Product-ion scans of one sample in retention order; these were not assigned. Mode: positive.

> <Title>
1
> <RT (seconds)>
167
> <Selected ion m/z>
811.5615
No.	m/z	intensità
1	811.5614	1000
2	455.2673	974
3	321.2097	376
4	395.2465	298
5	751.5375	211
6	659.4933	119
7	677.5107	27
8	377.2385	10

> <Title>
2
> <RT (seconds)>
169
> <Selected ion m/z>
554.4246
No.	m/z	intensità
1	554.4221	1000
2	376.2716	510
3	244.1508	106
4	321.2130	103
5	376.7746	99
6	537.4417	83
7	537.4180	70
8	371.1152	54
9	376.3042	48
10	537.4597	39
11	355.0618	35
12	199.1319	35
13	480.2112	34
14	536.4805	29
15	133.0850	23
16	536.4265	22
17	295.3199	16
18	89.0579	15
19	132.1366	14
20	223.0481	14
21	496.2436	14
22	494.3306	14
23	459.0646	13
24	311.2974	11
25	131.0012	10
26	223.0660	9
27	536.4608	7
28	112.0315	7
29	93.0720	6
30	339.2914	6
31	327.1977	6

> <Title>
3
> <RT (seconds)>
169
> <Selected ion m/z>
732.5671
No.	m/z	intensità
1	376.2721	1000
2	358.3016	904
3	554.4174	873
4	357.3000	664
5	375.3281	606
6	359.3044	598
7	376.3316	477
8	554.9206	413
9	374.3280	393
10	340.2886	376
11	339.2875	333
12	376.7754	322
13	341.3005	226
14	266.2531	220
15	265.2518	153
16	247.2444	120
17	244.1516	119
18	267.2606	85
19	248.2469	82
20	321.2058	61
21	283.2706	59
22	284.2620	42
23	285.2635	40
24	547.3123	36
25	121.1062	28
26	135.1185	26
27	283.2564	24
28	112.0273	22
29	151.1523	22
30	184.0772	19
31	413.2819	19
32	714.4515	19
33	377.1266	18
34	223.0544	18
35	249.2483	17
36	547.3443	17

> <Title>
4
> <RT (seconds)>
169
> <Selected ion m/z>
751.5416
No.	m/z	intensità
1	751.5413	1000
2	659.4922	581
3	321.2107	407
4	395.2527	284
5	677.4888	98
6	677.5144	62
7	395.2890	54
8	377.2362	52
9	573.3925	45
10	394.2978	37
11	487.3029	36
12	413.2618	33
13	603.4841	26
14	599.4756	26
15	455.2562	23
16	413.2181	16
17	395.1152	16
18	566.5244	13
19	413.2388	11
20	395.2008	11
21	358.2340	8
22	691.3716	7

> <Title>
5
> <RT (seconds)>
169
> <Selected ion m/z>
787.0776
No.	m/z	intensità
1	430.7875	1000
2	608.9321	990
3	431.2204	658
4	395.2510	591
5	321.2119	543
6	431.2913	482
7	430.3028	427
8	751.5388	409
9	609.4281	406
10	714.4670	379
11	659.4826	333
12	787.0800	264
13	429.3001	222
14	431.3162	90
15	461.2203	79
16	443.2364	78
17	751.5703	76
18	549.2463	72
19	184.0792	67
20	727.5054	66
21	457.2248	66
22	618.3345	61
23	609.4674	61
24	518.3520	56
25	785.0197	52
26	677.5173	48
27	659.5193	47
28	461.2452	40
29	429.4170	38
30	413.2603	38
31	770.4619	34
32	677.4935	32
33	659.4414	32
34	646.4794	31
35	640.4181	31
36	640.4431	31

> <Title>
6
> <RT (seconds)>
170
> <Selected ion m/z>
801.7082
No.	m/z	intensità
1	379.2828	1000
2	445.4073	647
3	801.7139	488
4	445.2355	166
5	445.4303	163
6	371.2226	132
7	489.3146	65
8	445.2646	62
9	743.5322	53
10	445.3099	41
11	385.3042	19

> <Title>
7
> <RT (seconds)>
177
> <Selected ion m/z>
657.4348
No.	m/z	intensità
1	301.1408	1000
2	657.4426	518
3	379.2812	350
4	300.1914	19
5	414.3201	10
6	301.2131	10

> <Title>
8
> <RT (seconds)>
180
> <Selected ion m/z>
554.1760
No.	m/z	intensità
1	371.1017	1000
2	355.0706	697
3	554.1766	270
4	223.0627	239
5	281.0506	221
6	266.9991	198
7	537.1475	104
8	207.0311	97
9	519.1412	55
10	297.0836	48
11	341.0165	32
12	445.1274	19
13	73.0472	19
14	537.4286	16
15	429.0840	16
16	503.1089	15
17	315.0930	11

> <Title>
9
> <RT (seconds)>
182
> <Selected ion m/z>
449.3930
No.	m/z	intensità
1	59.0623	1000
2	88.1134	76
3	326.9339	40
4	367.2635	32
5	367.2852	32
6	171.1485	29
7	432.3198	23
8	395.3390	22
9	333.2756	20
10	147.1187	20
11	81.0678	20
12	59.0851	17
13	447.8655	12

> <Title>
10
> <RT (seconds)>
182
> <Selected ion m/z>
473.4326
No.	m/z	intensità
1	473.4256	1000
2	88.1123	653
3	59.0617	152
4	413.2672	81
5	438.3479	69
6	336.1729	49
7	413.2296	40
8	413.2468	40
9	88.0747	37
10	441.3465	28
11	413.3372	27
12	301.1567	23
13	89.1123	19
14	455.3791	14
15	414.2631	13
16	251.0469	10

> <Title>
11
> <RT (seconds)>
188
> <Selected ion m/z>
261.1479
No.	m/z	intensità
1	98.9758	1000
2	160.0338	546
3	141.0073	496
4	139.9996	471
5	202.1059	452
6	158.9981	451
7	160.0005	402
8	226.1674	299
9	233.1875	243
10	99.9835	239
11	159.0251	201
12	244.1447	186
13	243.1940	124
14	226.1738	120
15	140.0100	94
16	244.1800	62

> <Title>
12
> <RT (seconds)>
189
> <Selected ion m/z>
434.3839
No.	m/z	intensità
1	417.3580	1000
2	434.3827	332
3	399.3270	321
4	167.0903	86
5	131.0696	37
6	149.0800	34
7	307.2990	25
8	75.0452	20
9	97.1037	19
10	381.3333	18
11	381.3152	15
12	57.0350	14
13	69.0730	13
14	119.0705	11
15	115.0754	11
16	83.0846	11

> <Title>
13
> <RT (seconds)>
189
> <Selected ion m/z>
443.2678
No.	m/z	intensità
1	323.2253	1000
2	443.2670	528
3	309.2097	391
4	383.2487	246
5	425.3744	162
6	256.2618	50
7	324.2296	20
8	322.3147	18
9	123.1170	16
10	341.2393	16
11	84.0822	13
12	378.3812	10

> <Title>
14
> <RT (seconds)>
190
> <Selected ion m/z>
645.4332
No.	m/z	intensità
1	301.1411	1000
2	367.2846	130
3	301.0709	23
4	585.4025	19
5	482.3894	17
6	628.4677	11

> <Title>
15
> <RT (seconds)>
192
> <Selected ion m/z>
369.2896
No.	m/z	intensità
1	369.2895	1000
2	324.3296	159
3	310.2747	6
4	351.3367	5

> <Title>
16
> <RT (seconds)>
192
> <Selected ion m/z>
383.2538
No.	m/z	intensità
1	323.2254	1000
2	383.2531	521
3	301.1423	57
4	324.2360	34
5	365.3156	26
6	341.2364	16
7	351.2812	10

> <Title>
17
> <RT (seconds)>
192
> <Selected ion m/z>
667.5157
No.	m/z	intensità
1	667.5180	1000
2	607.4918	201
3	323.2244	197
4	309.2108	144
5	552.5062	40
6	383.2482	38
7	323.3150	13
8	607.3895	6
9	365.2355	5

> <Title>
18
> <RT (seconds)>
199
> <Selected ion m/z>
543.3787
No.	m/z	intensità
1	413.3199	1000
2	543.3709	437
3	525.3693	396
4	336.2890	253
5	508.3487	107
6	526.4105	88
7	525.4005	61
8	439.2855	55
9	149.0755	49
10	481.2487	48
11	377.2346	47
12	294.2772	46
13	526.3742	43
14	153.0633	42
15	59.0626	40
16	439.2233	38
17	404.3547	27
18	525.4291	26
19	483.2061	25
20	437.3066	24
21	261.1241	22
22	132.0480	20
23	483.2439	20
24	483.3100	20
25	439.1824	19
26	437.2678	19
27	373.9681	18
28	481.2162	15
29	256.1028	14
30	159.0633	14
31	439.2067	14
32	423.3130	14
33	361.3101	13
34	265.2447	12
35	255.1190	12
36	165.1669	12

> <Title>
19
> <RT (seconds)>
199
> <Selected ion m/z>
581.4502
No.	m/z	intensità
1	581.4479	1000
2	302.1453	220
3	301.1391	201
4	303.1467	138
5	59.0626	113
6	519.2639	61
7	521.2831	47
8	437.2547	27
9	339.2922	22
10	400.3270	19
11	546.3997	15
12	521.3173	14
13	393.2986	12
14	356.0669	12
15	437.2440	11
16	521.2991	11
17	451.2710	10
18	88.1103	9
19	381.2485	9
20	359.1189	9
21	521.1976	7
22	71.0595	5

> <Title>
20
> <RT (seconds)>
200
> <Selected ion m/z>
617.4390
No.	m/z	intensità
1	301.1397	1000
2	617.4450	396
3	339.2864	222
4	582.4050	15
5	558.1653	14

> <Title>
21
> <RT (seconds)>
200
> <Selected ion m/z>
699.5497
No.	m/z	intensità
1	639.5247	1000
2	383.3124	249
3	415.2777	206
4	421.3378	143
5	301.1396	124
6	682.4877	124
7	393.2862	99
8	579.5336	76
9	682.5231	74
10	355.2467	72
11	601.5064	67
12	339.2907	58
13	421.2732	52
14	639.1719	40
15	639.2540	40
16	601.5275	39
17	421.2410	37
18	59.0638	36
19	688.1055	33
20	637.4654	32
21	595.2407	31
22	415.0031	26
23	393.3202	25
24	383.1389	25
25	658.4990	24
26	421.2202	24
27	421.3115	24
28	601.5608	23
29	309.1383	22
30	281.2216	21
31	355.3521	18
32	312.3060	17
33	639.1449	16
34	535.2302	15
35	205.1107	14
36	415.2044	13

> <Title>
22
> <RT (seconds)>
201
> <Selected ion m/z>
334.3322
No.	m/z	intensità
1	317.3055	1000
2	334.3331	233
3	93.0556	148
4	75.0455	111
5	57.0359	80
6	71.0868	50
7	57.0723	48
8	85.1010	39
9	299.2913	35

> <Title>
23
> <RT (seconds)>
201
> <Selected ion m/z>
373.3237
No.	m/z	intensità
1	373.3259	1000
2	356.3178	271
3	129.0527	176
4	356.1202	168
5	131.0595	151
6	260.1968	106
7	59.0636	88
8	130.0607	76
9	55.0566	69
10	147.0626	66
11	356.0989	58
12	355.2466	58
13	324.2873	56
14	113.0503	48
15	101.0629	47
16	98.1026	38
17	271.9259	38
18	261.2018	38
19	60.0665	36
20	213.1189	34
21	355.2944	29
22	263.2256	25
23	112.0461	25
24	111.0468	24
25	243.1914	24
26	215.1751	23
27	130.0510	18
28	112.0537	16
29	102.0659	16
30	60.0812	12
31	149.0785	9
32	71.0874	7

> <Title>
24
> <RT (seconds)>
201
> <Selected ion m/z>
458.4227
No.	m/z	intensità
1	88.1130	1000
2	458.4211	822
3	398.2954	120
4	409.3433	68
5	399.2665	62
6	377.3004	55
7	441.3176	54
8	441.3571	49
9	399.3068	47
10	397.2884	33
11	381.3375	32
12	423.3948	29
13	391.3499	28
14	441.2742	22
15	88.0742	20
16	423.1969	19
17	285.1695	16
18	60.0823	14
19	359.3163	13
20	59.0620	13
21	315.1755	13
22	313.2866	12
23	89.0597	11
24	121.1048	10

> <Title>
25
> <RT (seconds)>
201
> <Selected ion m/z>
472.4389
No.	m/z	intensità
1	102.1292	1000
2	413.2650	987
3	472.4404	832
4	337.1790	798
5	414.2685	538
6	437.3633	410
7	423.3624	224
8	419.3816	223
9	455.3434	155
10	455.3749	139
11	335.1924	133
12	405.3476	132
13	377.3515	113
14	455.3573	93
15	454.3549	93
16	59.0619	76
17	111.0490	61
18	405.3239	58
19	101.1086	58
20	363.3313	55
21	352.2495	55
22	301.1368	50
23	423.3406	45
24	387.3344	43
25	215.0881	43
26	88.1106	41
27	455.4175	31
28	437.4095	30
29	419.3455	30
30	339.1901	27
31	241.8517	23
32	88.1168	20
33	182.9351	20
34	141.0906	17
35	128.9524	16

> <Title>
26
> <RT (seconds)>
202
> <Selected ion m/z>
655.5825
No.	m/z	intensità
1	339.2849	1000
2	655.5818	215
3	377.3218	172
4	638.3149	118
5	582.2505	72
6	595.2606	24
7	582.2163	24
8	638.2693	19
9	638.3682	19
10	311.2899	17
11	383.3149	15
12	59.0609	10

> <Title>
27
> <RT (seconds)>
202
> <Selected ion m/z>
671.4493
No.	m/z	intensità
1	393.2975	1000
2	671.4568	271
3	301.1431	113
4	355.2675	14

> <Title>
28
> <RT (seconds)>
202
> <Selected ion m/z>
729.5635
No.	m/z	intensità
1	413.2646	1000
2	729.5684	235
3	339.2863	83
4	669.2039	12

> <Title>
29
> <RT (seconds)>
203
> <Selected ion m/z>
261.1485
No.	m/z	intensità
1	98.9758	1000
2	160.0379	621
3	141.0062	526
4	99.9785	499
5	201.0629	419
6	140.0038	350
7	244.1923	231
8	159.0378	210
9	159.0270	180
10	226.1697	167
11	160.0119	140
12	158.9981	140
13	139.0064	131
14	159.9981	90
15	177.0862	49
16	159.9708	47
17	141.0372	44

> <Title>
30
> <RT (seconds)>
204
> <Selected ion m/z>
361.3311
No.	m/z	intensità
1	344.3253	1000
2	301.1406	629
3	163.0731	303
4	164.0793	238
5	302.1482	221
6	344.1552	209
7	83.0870	162
8	240.9856	111
9	97.0998	100
10	105.0337	89
11	98.1052	79
12	57.0378	63
13	59.0640	61
14	126.1369	61
15	69.0701	59
16	58.0787	50
17	111.1177	46
18	106.0355	45
19	88.1111	44
20	225.2642	44
21	344.0929	40
22	83.0620	40
23	168.1827	38
24	269.3098	36
25	93.0516	35
26	196.2163	31
27	70.0754	30
28	109.0636	30
29	57.0714	27
30	137.0860	26
31	257.0006	23
32	101.0616	22
33	89.1178	21
34	171.1001	19
35	75.0461	19
36	71.0883	18

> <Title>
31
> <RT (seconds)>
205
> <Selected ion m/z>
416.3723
No.	m/z	intensità
1	399.3421	1000
2	416.3699	979
3	381.3377	606
4	363.3024	310
5	399.3045	187
6	399.2729	144
7	129.0509	136
8	349.3188	135
9	381.3170	115
10	211.2106	99
11	398.3296	96
12	175.0140	90
13	398.3535	80
14	381.3853	78
15	353.3214	75
16	159.1203	71
17	381.3638	70
18	399.1886	64
19	399.2160	64
20	95.0896	62
21	367.3113	61
22	353.3089	60
23	88.1114	60
24	253.2538	51
25	111.0424	51
26	241.1932	50
27	398.2958	48
28	139.1154	47
29	217.1948	47
30	211.1921	46
31	356.3004	45
32	348.3131	45
33	328.3459	43
34	135.0760	37
35	135.1147	37
36	97.0641	32

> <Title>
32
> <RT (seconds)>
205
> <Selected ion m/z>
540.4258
No.	m/z	intensità
1	540.4298	1000
2	523.4007	772
3	253.1079	481
4	191.1067	377
5	165.0906	119
6	235.0961	99
7	211.0957	88
8	271.1228	70
9	207.1008	62
10	189.0912	58
11	522.4195	57
12	209.1137	52
13	505.3892	49
14	271.1089	45
15	193.0870	36
16	163.1136	34
17	487.3881	34
18	217.0861	33
19	149.0971	27
20	121.0994	22
21	145.0958	19
22	131.0859	17
23	505.3721	14
24	461.4000	14
25	327.2202	12
26	538.6927	11
27	210.1520	9
28	262.1195	9
29	137.0937	8
30	133.0865	8
31	149.0279	8

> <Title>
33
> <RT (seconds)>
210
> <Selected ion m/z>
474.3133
No.	m/z	intensità
1	474.3117	1000
2	362.1860	611
3	418.2436	600
4	414.2703	350
5	439.3427	279
6	325.3134	222
7	457.3853	208
8	439.3745	190
9	306.1343	179
10	250.0665	163
11	425.3650	127
12	327.3013	106
13	457.3458	90
14	313.2755	86
15	301.1503	85
16	375.3245	76
17	425.3451	67
18	397.2943	52
19	306.1221	46
20	301.1379	45
21	295.1855	45
22	109.0966	41
23	433.2546	41
24	59.0633	40
25	416.2963	40
26	325.2910	35
27	281.2493	33
28	415.2674	26
29	397.3253	26
30	379.3394	25
31	159.1148	25
32	88.1108	24
33	341.3056	24
34	67.0578	21
35	200.1390	18
36	57.0724	15

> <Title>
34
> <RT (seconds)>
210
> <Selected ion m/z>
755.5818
No.	m/z	intensità
1	413.2661	1000
2	755.5795	340
3	365.3029	193
4	301.1395	19
5	365.1330	18

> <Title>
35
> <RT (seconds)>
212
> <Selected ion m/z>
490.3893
No.	m/z	intensità
1	490.3936	1000
2	100.1126	261
3	455.3302	104
4	455.3610	94
5	473.3359	38
6	417.3597	36
7	473.2901	33
8	351.3046	32
9	88.1142	24
10	395.3428	22
11	449.2867	21
12	473.2685	21
13	472.4168	18
14	327.2798	17
15	437.3232	16
16	389.2501	15
17	318.1135	14
18	59.0630	14
19	391.2755	13
20	377.3056	13
21	473.3743	13
22	149.0252	12
23	430.2584	12
24	313.2515	11
25	430.3158	10
26	409.3537	10
27	399.2702	10
28	201.1136	10
29	472.3294	9
30	417.2182	9
31	103.0766	9
32	297.2211	7
33	441.3638	7
34	185.0738	7
35	391.3011	7
36	391.3266	7

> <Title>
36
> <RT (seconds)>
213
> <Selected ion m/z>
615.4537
No.	m/z	intensità
1	615.4554	1000
2	606.9401	123
3	607.4432	40
4	133.0853	36
5	177.1106	27
6	89.0594	24
7	221.1355	17
8	555.2963	16
9	440.3458	15
10	385.3637	15
11	481.2701	13
12	341.3436	13
13	555.2363	12
14	468.3692	11
15	555.2707	10
16	472.2907	9
17	571.2768	8
18	175.0973	8
19	355.2153	8
20	555.3170	8
21	481.3025	8
22	439.3466	7
23	59.0631	7
24	301.1369	7
25	426.3300	7
26	356.2088	7
27	598.9238	7
28	336.1307	7
29	454.3654	6
30	413.2620	6
31	353.2146	6
32	598.4427	6
33	598.4689	6

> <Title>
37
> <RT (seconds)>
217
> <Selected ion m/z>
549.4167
No.	m/z	intensità
1	549.4164	1000
2	540.9008	279
3	489.2613	99
4	133.0838	79
5	89.0600	62
6	541.3948	61
7	317.1072	46
8	177.1137	44
9	406.2421	40
10	221.1362	39
11	377.1182	37
12	541.4179	30
13	199.1232	28
14	155.0972	21
15	517.4590	19
16	547.3469	17
17	355.7874	17
18	353.2061	17
19	385.3802	15
20	518.8804	15
21	57.0749	15
22	487.2624	15
23	503.3036	14
24	414.7660	14
25	502.3145	12
26	243.1532	11
27	399.8212	11
28	124.0831	11
29	532.3856	10
30	532.4279	10
31	532.8839	10
32	309.1796	10
33	341.3347	9

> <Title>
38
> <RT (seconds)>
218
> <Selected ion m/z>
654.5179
No.	m/z	intensità
1	654.5137	1000
2	637.3041	585
3	311.2952	380
4	279.1580	139
5	581.2380	135
6	637.4899	127
7	149.0218	47
8	581.2097	44
9	525.1812	41
10	637.5186	26
11	337.0111	22
12	133.0858	19
13	413.2630	17
14	205.0822	15
15	636.4062	14
16	525.1582	14
17	601.5267	14
18	376.2827	14
19	376.3292	11
20	205.0908	11
21	636.4971	11
22	619.5197	11
23	296.1898	10
24	59.0642	9
25	359.3027	9
26	388.1740	8
27	359.3294	8
28	311.2660	8
29	594.2517	7
30	247.2257	7

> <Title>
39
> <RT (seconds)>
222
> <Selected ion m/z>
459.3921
No.	m/z	intensità
1	459.3925	1000
2	59.0634	517
3	69.0455	121
4	301.1383	61
5	378.3332	59
6	399.3084	38
7	149.0253	30
8	325.2393	25
9	399.2808	22
10	88.1141	22
11	59.0847	19
12	175.0177	18
13	442.3837	17
14	89.1185	13
15	441.3438	12
16	399.3243	11
17	141.1588	7
18	399.2455	5

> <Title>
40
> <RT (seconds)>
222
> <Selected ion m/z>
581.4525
No.	m/z	intensità
1	581.4563	1000
2	302.1474	163
3	301.1431	150
4	59.0631	143
5	303.1433	119
6	180.9844	54
7	423.3268	53
8	302.1606	52
9	302.2132	25
10	521.2513	22
11	389.2507	13
12	494.3807	7

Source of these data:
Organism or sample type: Mus musculus
Genotype: RAGE knockout
Material: macrophages
Treatment: palmitate + oleate
Method: QTOF positive mode
Data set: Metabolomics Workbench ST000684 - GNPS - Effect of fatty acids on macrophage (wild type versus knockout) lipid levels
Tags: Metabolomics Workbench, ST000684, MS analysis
